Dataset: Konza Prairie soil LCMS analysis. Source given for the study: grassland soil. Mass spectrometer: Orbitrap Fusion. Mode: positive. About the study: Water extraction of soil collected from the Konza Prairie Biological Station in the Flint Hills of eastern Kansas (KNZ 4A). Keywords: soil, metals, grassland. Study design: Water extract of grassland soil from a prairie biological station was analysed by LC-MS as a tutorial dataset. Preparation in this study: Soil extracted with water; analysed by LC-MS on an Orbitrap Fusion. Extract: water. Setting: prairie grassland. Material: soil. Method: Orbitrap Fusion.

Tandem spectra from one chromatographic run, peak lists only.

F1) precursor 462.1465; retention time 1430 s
<peaks>
(72.8861,9)
(90.8621,12)
(149.0060,19)
(223.1378,4)
(225.0233,6)
(324.8552,5)
(341.0152,36)
(342.9826,4)
(358.8315,100)
(362.6589,3)
(364.6953,3)
(429.0670,4)
</peaks>

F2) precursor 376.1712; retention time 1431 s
<peaks>
(59.9660,4)
(74.0195,8)
(83.9074,18)
(86.0244,40)
(88.0838,13)
(99.9313,7)
(101.0897,5)
(102.0416,14)
(115.9678,15)
(128.9597,15)
(133.9799,25)
(141.0229,17)
(153.0692,3)
(167.0565,5)
(168.0340,6)
(169.2029,3)
(170.0685,11)
(184.9297,8)
(197.0107,100)
(201.1273,33)
(209.0431,4)
(215.1682,86)
(217.0800,4)
(221.1833,3)
(224.9691,6)
(228.8372,7)
(230.9569,8)
(233.1618,3)
(247.0974,5)
(254.9458,8)
(277.0804,6)
(287.0247,4)
(288.2755,3)
(311.9036,5)
(316.0088,4)
(341.2391,6)
</peaks>

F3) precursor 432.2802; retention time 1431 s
<peaks>
(86.9279,5)
(88.8864,100)
(131.0280,3)
(132.9839,97)
(176.9445,15)
(221.1928,4)
</peaks>

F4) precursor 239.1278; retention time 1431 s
<peaks>
(69.0258,8)
(81.0057,6)
(83.0266,5)
(93.0412,9)
(94.9974,11)
(97.0198,7)
(101.0031,6)
(105.0750,10)
(107.0200,13)
(111.0293,5)
(112.9946,5)
(119.0216,5)
(121.0506,27)
(123.0589,100)
(133.1204,10)
(134.9126,5)
(137.0917,8)
(138.9540,7)
(144.9778,11)
(147.0773,11)
(148.8508,10)
(150.9600,7)
(159.1098,5)
(161.0186,12)
(162.9962,18)
(165.0383,9)
(175.0710,8)
(179.0833,15)
(192.9930,8)
(195.9241,5)
(197.0252,5)
(203.1567,6)
(207.0211,26)
(211.1111,5)
(221.1910,9)
(225.0806,12)
</peaks>

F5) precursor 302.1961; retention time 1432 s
<peaks>
(69.8874,6)
(83.0584,8)
(83.9210,4)
(85.0094,7)
(87.9707,10)
(97.1089,4)
(102.0867,11)
(108.9941,7)
(110.9432,5)
(116.1189,9)
(122.9854,9)
(137.0939,6)
(144.0357,9)
(144.9850,15)
(152.1278,4)
(155.0511,5)
(161.1720,4)
(162.0680,22)
(163.0189,4)
(165.0249,4)
(167.1682,4)
(169.0455,11)
(182.9672,4)
(195.9884,5)
(196.9826,5)
(202.0850,100)
(203.0725,7)
(209.0750,8)
(221.1635,7)
(224.0656,6)
(230.9664,6)
(242.0729,10)
(243.0692,9)
(255.9290,4)
(270.0711,9)
(284.0501,8)
</peaks>

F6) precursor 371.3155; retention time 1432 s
<peaks>
(54.9704,8)
(69.9433,8)
(70.9268,35)
(71.9495,11)
(72.9677,8)
(83.0438,13)
(91.1226,12)
(100.9217,71)
(104.9676,14)
(111.1127,90)
(121.9256,10)
(128.9881,100)
(136.9091,8)
(142.9948,9)
(146.9190,32)
(154.0844,12)
(158.9797,9)
(161.1123,16)
(163.0688,9)
(170.8420,15)
(228.9429,16)
(234.8651,33)
(266.1430,36)
(268.2740,21)
(277.2663,21)
(278.8960,11)
(281.1385,17)
(283.1309,13)
(284.8823,16)
(290.7277,12)
(307.2270,11)
(316.9240,8)
(325.0522,11)
(326.1494,9)
(327.0674,16)
(353.3080,12)
</peaks>

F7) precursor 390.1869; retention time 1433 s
<peaks>
(83.8927,14)
(85.9693,35)
(90.9946,4)
(101.8884,23)
(129.0200,17)
(130.0548,15)
(141.0228,5)
(147.9006,50)
(170.0712,10)
(197.0314,87)
(215.0358,100)
(225.0871,5)
(243.2286,5)
(261.0204,4)
(285.0063,7)
(355.0111,12)
(372.1250,3)
</peaks>

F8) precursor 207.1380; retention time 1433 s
<peaks>
(68.9248,7)
(81.0876,7)
(90.9171,7)
(92.9649,17)
(94.9888,22)
(97.1052,5)
(105.0350,41)
(106.9435,18)
(109.0694,9)
(111.0121,13)
(112.9706,7)
(119.1274,42)
(121.0627,32)
(123.0323,58)
(123.9942,5)
(129.0105,6)
(133.1113,32)
(135.0184,10)
(136.9937,11)
(143.1642,8)
(145.1071,9)
(146.0329,12)
(147.1068,54)
(149.0599,25)
(151.1172,26)
(156.0879,9)
(161.0988,31)
(162.1098,5)
(163.1033,38)
(163.9840,6)
(165.0484,15)
(171.0952,8)
(174.0145,13)
(178.9889,16)
(189.0528,100)
(193.0677,13)
</peaks>

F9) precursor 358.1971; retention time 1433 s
<peaks>
(69.0293,5)
(70.0484,11)
(83.9170,4)
(86.0485,25)
(87.0216,4)
(101.9265,18)
(111.0623,4)
(116.0206,69)
(125.9808,3)
(128.8830,18)
(151.1833,3)
(170.0575,12)
(177.0036,9)
(185.0988,6)
(197.0470,21)
(215.0868,100)
(217.0637,6)
(220.8667,6)
(232.8639,5)
(242.9931,4)
(252.0308,5)
(252.9726,4)
(254.9825,5)
(264.9765,3)
(276.0582,5)
(305.2219,6)
(340.0246,5)
</peaks>

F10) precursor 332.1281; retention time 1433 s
<peaks>
(74.0933,12)
(88.0247,10)
(114.1391,13)
(116.0631,11)
(118.1208,25)
(123.1439,12)
(130.0575,9)
(133.0511,10)
(144.1075,8)
(149.0615,37)
(150.9302,13)
(168.9099,14)
(199.0356,11)
(200.0070,14)
(201.1630,11)
(209.0507,29)
(210.2460,7)
(224.8010,7)
(226.1988,12)
(227.1604,17)
(228.9824,8)
(233.1265,14)
(234.9887,18)
(235.9933,69)
(237.0652,100)
(254.0838,8)
(255.1062,11)
(261.1621,13)
(268.0944,12)
(272.0532,42)
(272.9778,29)
(279.0718,16)
(297.1339,8)
(300.1122,10)
(314.1678,8)
(315.0637,9)
</peaks>

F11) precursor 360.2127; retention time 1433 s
<peaks>
(69.9081,16)
(85.9846,38)
(105.0245,6)
(116.0013,9)
(120.0432,6)
(131.9901,4)
(133.0875,3)
(141.0642,11)
(156.0094,11)
(162.9842,21)
(172.0278,3)
(183.0479,4)
(184.0217,4)
(195.0257,3)
(200.1514,5)
(200.9946,100)
(213.0745,15)
(216.1302,4)
(217.0761,9)
(229.1087,8)
(245.1030,3)
(247.1362,6)
(265.1711,3)
(300.1585,6)
</peaks>

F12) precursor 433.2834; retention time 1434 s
<peaks>
(84.1129,4)
(86.0529,6)
(86.9436,8)
(89.0504,100)
(89.8781,40)
(98.9197,4)
(130.0341,4)
(132.0686,9)
(132.9769,84)
(134.0477,43)
(177.0411,9)
(178.1078,8)
(183.0223,7)
(186.9895,5)
(197.0940,4)
(200.9159,4)
(201.7634,5)
(212.9901,4)
(217.1027,3)
(229.0836,3)
(241.0074,3)
(247.0188,4)
(264.9620,5)
(270.1246,4)
(282.8738,3)
(284.7493,3)
(291.0092,4)
(296.3713,4)
(324.0390,5)
(327.1354,5)
(351.1213,5)
(366.0029,4)
(369.1494,8)
(397.0998,5)
(401.3949,4)
</peaks>
